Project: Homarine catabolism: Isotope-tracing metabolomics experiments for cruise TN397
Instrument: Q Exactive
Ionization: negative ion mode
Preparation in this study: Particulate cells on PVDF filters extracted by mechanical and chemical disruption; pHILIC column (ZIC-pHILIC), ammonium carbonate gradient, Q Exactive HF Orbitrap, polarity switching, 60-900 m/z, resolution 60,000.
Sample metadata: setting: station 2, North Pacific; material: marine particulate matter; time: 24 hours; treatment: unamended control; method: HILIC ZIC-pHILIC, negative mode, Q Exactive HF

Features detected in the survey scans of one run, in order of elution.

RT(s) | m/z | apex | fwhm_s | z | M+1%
389 | 142.0401 | 6.7e4 | 27 | - | -
390 | 78.9656 | 6.1e4 | 39 | - | -
391 | 84.0191 | 5.1e5 | 4 | - | -
391 | 175.0617 | 5.0e5 | 4 | - | -
391 | 111.0189 | 4.7e5 | 25 | - | -
391 | 108.0192 | 4.7e5 | 4 | - | -
391 | 90.0086 | 4.6e5 | 6 | - | -
391 | 171.0669 | 4.6e5 | 15 | - | -
391 | 177.0775 | 4.6e5 | 4 | - | -
391 | 179.0568 | 3.9e5 | 7 | - | -
391 | 149.0460 | 3.8e5 | 4 | - | -
391 | 186.0778 | 3.8e5 | 6 | - | -
391 | 134.0713 | 3.8e5 | 4 | - | -
391 | 146.0714 | 3.7e5 | 4 | - | -
391 | 160.0620 | 3.5e5 | 4 | - | -
391 | 98.0236 | 3.5e5 | 6 | - | -
391 | 69.0082 | 3.4e5 | 6 | - | -
391 | 162.0665 | 3.3e5 | 4 | - | -
391 | 121.0396 | 3.2e5 | 4 | - | -
391 | 67.0289 | 3.0e5 | 4 | - | -
391 | 173.0825 | 2.8e5 | 5 | - | -
391 | 99.0188 | 2.8e5 | 58 | - | -
391 | 189.0776 | 2.7e5 | 4 | - | -
391 | 96.9589 | 2.7e5 | 7 | - | -
391 | 202.0729 | 2.6e5 | 5 | - | -
391 | 125.0346 | 2.6e5 | 6 | - | -
391 | 94.0399 | 2.6e5 | 4 | - | -
391 | 112.0396 | 2.6e5 | 5 | - | -
391 | 94.0035 | 2.5e5 | 7 | - | -
391 | 172.0622 | 2.5e5 | 4 | - | -
391 | 225.0891 | 2.5e5 | 5 | - | -
391 | 162.0776 | 2.3e5 | 4 | - | -
391 | 190.0728 | 2.2e5 | 4 | - | -
391 | 112.0505 | 2.2e5 | 4 | - | -
391 | 152.0457 | 2.1e5 | 5 | - | -
391 | 98.0348 | 2.1e5 | 9 | - | -
391 | 200.0937 | 2.1e5 | 5 | - | -
391 | 115.0502 | 2.1e5 | 6 | - | -
391 | 158.0464 | 2.1e5 | 5 | - | -
391 | 113.0345 | 2.1e5 | 8 | - | -
391 | 198.0781 | 2.0e5 | 5 | - | -
391 | 135.0553 | 2.0e5 | 4 | - | -
391 | 104.0242 | 2.0e5 | 4 | - | -
391 | 151.0616 | 2.0e5 | 4 | - | -
391 | 133.0397 | 1.9e5 | 5 | - | -
391 | 184.0621 | 1.9e5 | 5 | - | -
391 | 119.0240 | 1.9e5 | 4 | - | -
391 | 174.0777 | 1.8e5 | 6 | - | -
391 | 140.0456 | 1.8e5 | 9 | - | -
391 | 148.0619 | 1.8e5 | 6 | - | -
391 | 164.0821 | 1.8e5 | 5 | - | -
391 | 127.0502 | 1.8e5 | 6 | - | -
391 | 187.0618 | 1.8e5 | 4 | - | -
391 | 137.0458 | 1.7e5 | 7 | - | -
391 | 173.0460 | 1.7e5 | 5 | - | -
391 | 164.0457 | 1.6e5 | 9 | - | -
391 | 138.0300 | 1.6e5 | 6 | - | -
391 | 160.0508 | 1.5e5 | 16 | - | -
391 | 213.0889 | 1.5e5 | 7 | - | -
391 | 191.0933 | 1.4e5 | 7 | - | -
391 | 216.0889 | 1.4e5 | 6 | - | -
391 | 117.0197 | 1.4e5 | 6 | - | -
391 | 80.0242 | 1.4e5 | 5 | - | -
391 | 188.0933 | 1.3e5 | 5 | - | -
391 | 204.0885 | 1.3e5 | 12 | - | -
391 | 201.0777 | 1.3e5 | 7 | - | -
391 | 95.0603 | 1.2e5 | 27 | - | -
391 | 72.9919 | 1.2e5 | 4 | - | -
391 | 122.0713 | 1.2e5 | 13 | - | -
391 | 123.0189 | 1.1e5 | 5 | - | -
391 | 88.0028 | 1.1e5 | 6 | - | -
391 | 101.0345 | 1.1e5 | 8 | - | -
391 | 228.0886 | 1.0e5 | 5 | - | -
391 | 199.0733 | 1.0e5 | 19 | - | -
391 | 239.1058 | 9.7e4 | 4 | - | -
391 | 119.0341 | 9.6e4 | 66 | - | -
391 | 93.0446 | 9.0e4 | 10 | - | -
391 | 176.0570 | 8.8e4 | 8 | - | -
391 | 96.0443 | 8.6e4 | 21 | - | -
391 | 85.0396 | 8.6e4 | 10 | - | -
391 | 117.0447 | 8.5e4 | 19 | - | -
391 | 156.0558 | 7.5e4 | 30 | - | -
391 | 158.0714 | 7.1e4 | 5 | - | -
391 | 180.0774 | 6.9e4 | 8 | - | -
391 | 93.0275 | 6.3e4 | 10 | - | -
391 | 74.9926 | 6.2e4 | 13 | - | -
391 | 100.0029 | 6.1e4 | 30 | - | -
391 | 141.0295 | 5.6e4 | 14 | - | -
391 | 169.0512 | 5.2e4 | 11 | - | -
391 | 105.9824 | 5.1e4 | 16 | - | -
393 | 336.3276 | 5.1e4 | 26 | - | -
394 | 87.0440 | 4.9e5 | 11 | - | -
394 | 369.0610 | 3.0e5 | 12 | - | -
394 | 125.9897 | 1.6e5 | 19 | - | -
394 | 122.9747 | 8.2e4 | 24 | - | -
394 | 157.0113 | 5.8e4 | 33 | - | -
394 | 272.9722 | 5.4e4 | 13 | - | -
395 | 85.0031 | 4.2e4 | 16 | - | -
396 | 243.0621 | 3.1e5 | 18 | - | -
396 | 336.0795 | 9.9e4 | 47 | - | -
396 | 248.7662 | 6.9e4 | 8 | - | -
396 | 293.1760 | 4.6e4 | 5 | - | -
397 | 79.9561 | 2.7e5 | 51 | - | -
397 | 106.9797 | 2.3e5 | 12 | - | -
397 | 211.9119 | 5.3e4 | 6 | - | -
398 | 123.0189 | 5.7e4 | 13 | - | -
399 | 61.0011 | 3.3e5 | 7 | - | -
399 | 126.9946 | 1.5e5 | 24 | - | -
399 | 228.0885 | 5.4e4 | 6 | - | -
400 | 336.3276 | 6.2e4 | 19 | - | -
401 | 159.0291 | 1.3e5 | 24 | - | -
401 | 63.9994 | 1.2e5 | 54 | - | -
401 | 183.0669 | 1.0e5 | 9 | - | -
401 | 112.0505 | 6.7e4 | 9 | - | -
401 | 149.0823 | 6.4e4 | 18 | - | -
401 | 117.0546 | 4.7e4 | 14 | - | -
401 | 187.0731 | 4.0e4 | 5 | - | -
402 | 150.0163 | 6.2e4 | 17 | - | -
404 | 96.9763 | 3.9e5 | 29 | - | -
404 | 136.9474 | 4.5e4 | 6 | - | -
405 | 103.0389 | 5.9e4 | 25 | - | -
405 | 154.9465 | 5.5e4 | 14 | - | -
405 | 77.9684 | 4.1e4 | 6 | - | -
406 | 124.0505 | 3.0e5 | 7 | - | -
406 | 61.1153 | 2.5e5 | 41 | - | -
406 | 169.0512 | 6.3e4 | 8 | - | -
406 | 239.1059 | 6.2e4 | 13 | - | -
408 | 135.0553 | 1.5e5 | 7 | - | -
408 | 93.0276 | 4.4e4 | 7 | - | -
409 | 135.0666 | 4.7e5 | 4 | - | -
409 | 124.0505 | 4.7e5 | 14 | - | -
409 | 61.0174 | 3.9e5 | 9 | - | -
409 | 162.0777 | 2.4e5 | 4 | - | -
409 | 179.0567 | 2.1e5 | 5 | - | -
409 | 160.0620 | 1.8e5 | 4 | - | -
409 | 109.0508 | 1.5e5 | 5 | - | -
409 | 108.0386 | 1.4e5 | 7 | - | -
409 | 151.0616 | 1.3e5 | 15 | - | -
409 | 112.0395 | 1.3e5 | 11 | - | -
409 | 191.0932 | 1.2e5 | 7 | - | -
409 | 158.0463 | 9.7e4 | 18 | - | -
409 | 164.0457 | 9.5e4 | 7 | - | -
409 | 213.0887 | 8.2e4 | 12 | - | -
409 | 201.0778 | 7.8e4 | 5 | - | -
409 | 115.0502 | 7.5e4 | 32 | - | -
409 | 293.1762 | 6.6e4 | 11 | - | -
409 | 116.0342 | 6.2e4 | 29 | - | -
409 | 93.0446 | 5.5e4 | 6 | - | -
412 | 61.0359 | 1.3e5 | 15 | - | -
412 | 171.1383 | 5.1e4 | 14 | - | -
413 | 82.9598 | 7.3e4 | 19 | - | -
414 | 61.0269 | 8.6e4 | 19 | - | -
414 | 238.1273 | 4.9e4 | 12 | - | -
416 | 109.0049 | 1.5e5 | 20 | - | -
416 | 61.0104 | 4.9e4 | 6 | - | -
417 | 138.0187 | 7.7e4 | 37 | - | -
417 | 84.0443 | 5.8e4 | 24 | - | -
418 | 135.0302 | 2.4e5 | 17 | - | -
418 | 213.0890 | 8.4e4 | 8 | - | -
418 | 201.0777 | 7.3e4 | 5 | - | -
418 | 154.0613 | 5.9e4 | 5 | - | -
418 | 179.0568 | 5.6e4 | 6 | - | -
418 | 204.0885 | 5.5e4 | 9 | - | -
418 | 112.0505 | 5.0e4 | 8 | - | -
418 | 117.0910 | 4.9e4 | 6 | - | -
418 | 210.0784 | 4.2e4 | 8 | - | -
418 | 228.0888 | 4.0e4 | 5 | - | -
419 | 148.0429 | 1.5e5 | 24 | - | -
419 | 61.0049 | 9.6e4 | 9 | - | -
419 | 61.0062 | 5.5e4 | 4 | - | -
420 | 122.0349 | 3.6e5 | 52 | - | -
420 | 76.0028 | 7.5e4 | 17 | - | -
420 | 94.0035 | 6.9e4 | 7 | - | -
420 | 142.0401 | 5.6e4 | 10 | - | -
420 | 183.0670 | 5.3e4 | 10 | - | -
420 | 96.0444 | 5.0e4 | 8 | - | -
420 | 93.0195 | 4.8e4 | 8 | - | -
420 | 158.0714 | 4.7e4 | 7 | - | -
421 | 239.1061 | 4.5e4 | 14 | - | -
424 | 137.0234 | 4.7e4 | 5 | - | -
425 | 239.1399 | 5.6e4 | 37 | - | -
426 | 298.9568 | 1.5e5 | 40 | - | -
426 | 272.9722 | 6.3e4 | 13 | - | -
427 | 61.0022 | 2.3e5 | 5 | - | -
427 | 61.0268 | 1.1e5 | 6 | - | -
427 | 156.0559 | 7.6e4 | 7 | - | -
427 | 139.9371 | 6.8e4 | 59 | - | -
427 | 225.0889 | 6.8e4 | 5 | - | -
427 | 85.0395 | 6.0e4 | 19 | - | -
427 | 155.0354 | 5.8e4 | 5 | - | -
427 | 150.0300 | 5.3e4 | 4 | - | -
427 | 238.1275 | 3.8e4 | 5 | - | -
428 | 171.0669 | 3.7e5 | 8 | - | -
428 | 162.0665 | 2.3e5 | 6 | - | -
428 | 144.0558 | 1.6e5 | 8 | - | -
428 | 198.0780 | 1.4e5 | 6 | - | -
428 | 114.0186 | 1.2e5 | 43 | - | -
428 | 185.0825 | 9.9e4 | 7 | - | -
428 | 201.0776 | 8.9e4 | 11 | - | -
428 | 152.0457 | 8.8e4 | 11 | - | -
